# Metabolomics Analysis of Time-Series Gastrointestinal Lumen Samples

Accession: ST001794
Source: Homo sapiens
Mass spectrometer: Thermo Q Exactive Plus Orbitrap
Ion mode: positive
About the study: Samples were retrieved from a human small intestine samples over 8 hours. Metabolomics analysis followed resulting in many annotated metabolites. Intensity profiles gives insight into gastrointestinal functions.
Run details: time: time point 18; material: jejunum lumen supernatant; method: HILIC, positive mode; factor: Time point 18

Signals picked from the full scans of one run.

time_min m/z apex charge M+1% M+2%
8.20 445.2415 3.8e5 - - -
8.20 170.0331 3.6e5 - - -
8.20 578.2294 2.5e5 - - -
8.20 142.0043 2.2e5 - - -
8.20 114.0666 2.0e5 - - -
8.20 173.0521 1.8e5 - - -
8.21 136.0993 1.8e6 1 9 -
8.21 217.1300 1.2e6 1 11 -
8.21 366.2146 1.1e6 1 20 -
8.21 246.1456 6.6e5 - - -
8.21 466.1654 4.9e5 - - -
8.21 268.1275 4.1e5 - - -
8.21 642.3742 4.0e5 1 40 -
8.21 469.1845 2.9e5 - - -
8.21 448.2607 2.2e5 - - -
8.22 447.1597 8.9e5 1 17 -
8.22 260.1613 7.2e5 - - -
8.22 342.1569 5.7e5 1 9 -
8.22 558.1703 5.7e5 1 31 -
8.22 282.1432 5.2e5 - - -
8.22 214.0298 3.8e5 - - -
8.22 730.8663 2.0e5 - - -
8.22 283.1295 1.9e5 - - -
8.23 205.1188 7.7e5 - - -
8.23 227.1011 6.3e5 1 9 -
8.23 349.1115 5.6e5 - - -
8.23 74.0844 3.7e5 - - -
8.23 361.2092 3.0e5 - - -
8.23 652.3690 2.8e5 1 33 -
8.23 383.1912 2.8e5 - - -
8.23 580.1522 2.8e5 - - -
8.23 359.2659 1.9e5 - - -
8.23 198.0879 5.6e5 - - -
8.23 135.1018 4.5e5 - - -
8.23 203.0531 3.7e5 - - -
8.23 187.1081 3.5e5 - - -
8.23 140.1267 3.2e5 - - -
8.23 336.1540 2.8e5 - - -
8.23 209.0902 2.3e5 - - -
8.24 88.0759 2.4e6 - - -
8.24 406.1331 4.9e5 1 9 -
8.25 254.1119 1.6e6 1 9 -
8.25 365.1064 9.3e5 1 18 -
8.25 232.1299 9.2e5 1 9 -
8.25 74.1082 3.7e5 - - -
8.26 137.0380 5.5e5 - - -
8.27 291.1437 2.8e5 - - -
8.27 575.2839 2.1e5 1 17 -
8.27 114.0917 1.1e6 - - -
8.28 88.0759 2.4e6 - - -
8.28 247.1297 9.7e5 1 14 -
8.28 229.1187 2.3e5 - - -
8.29 122.0967 8.2e5 - - -
8.29 281.1140 3.8e5 1 9 -
8.29 244.0936 2.0e5 - - -
8.30 115.1233 1.5e6 - - -
8.31 431.3854 2.3e5 - - -
8.32 184.9862 1.8e5 - - -
8.33 90.9769 2.6e5 - - -
8.33 129.1026 2.3e5 - - -
8.34 226.9519 2.1e5 - - -
8.34 118.0617 4.2e5 - - -
8.35 115.1233 1.4e6 - - -
8.35 306.1669 1.8e5 - - -
8.36 129.0662 1.7e6 1 6 -
8.37 275.0746 8.3e5 1 6 -
8.37 246.1456 4.0e5 - - -
8.37 298.1507 3.9e5 - - -
8.37 214.1512 2.6e5 - - -
8.37 442.2042 2.5e5 - - -
8.37 362.1931 2.1e5 - - -
8.37 125.0972 9.9e5 1 13 -
8.37 429.2090 9.6e5 1 22 -
8.37 217.1189 6.4e5 1 7 -
8.37 428.1886 3.2e5 - - -
8.38 118.0865 2.1e6 - - -
8.38 384.1511 8.3e5 1 18 -
8.38 83.0606 8.1e5 1 5 -
8.38 422.1070 5.9e5 1 16 -
8.38 789.2772 4.8e5 1 41 -
8.39 118.0655 2.3e6 - - -
8.39 164.0298 8.9e5 1 5 -
8.39 95.0606 8.6e5 - - -
8.39 102.0552 6.1e5 - - -
8.39 486.2572 5.8e5 1 28 -
8.39 79.0916 4.7e5 - - -
8.39 351.0699 2.0e5 - - -
8.39 124.0910 2.0e5 - - -
8.39 310.1019 1.9e5 - - -
8.39 459.2455 1.9e5 - - -
8.40 269.1617 1.9e6 1 15 -
8.40 489.2834 8.2e5 2 71 -
8.40 173.0926 5.0e5 - - -
8.40 107.0866 4.2e5 - - -
8.40 408.1502 3.4e5 - - -
8.40 508.2393 2.6e5 - - -
8.40 147.0793 2.4e5 - - -
8.40 142.0479 2.4e5 - - -
8.40 169.0613 6.2e5 - - -
8.40 214.1469 5.9e5 - - -
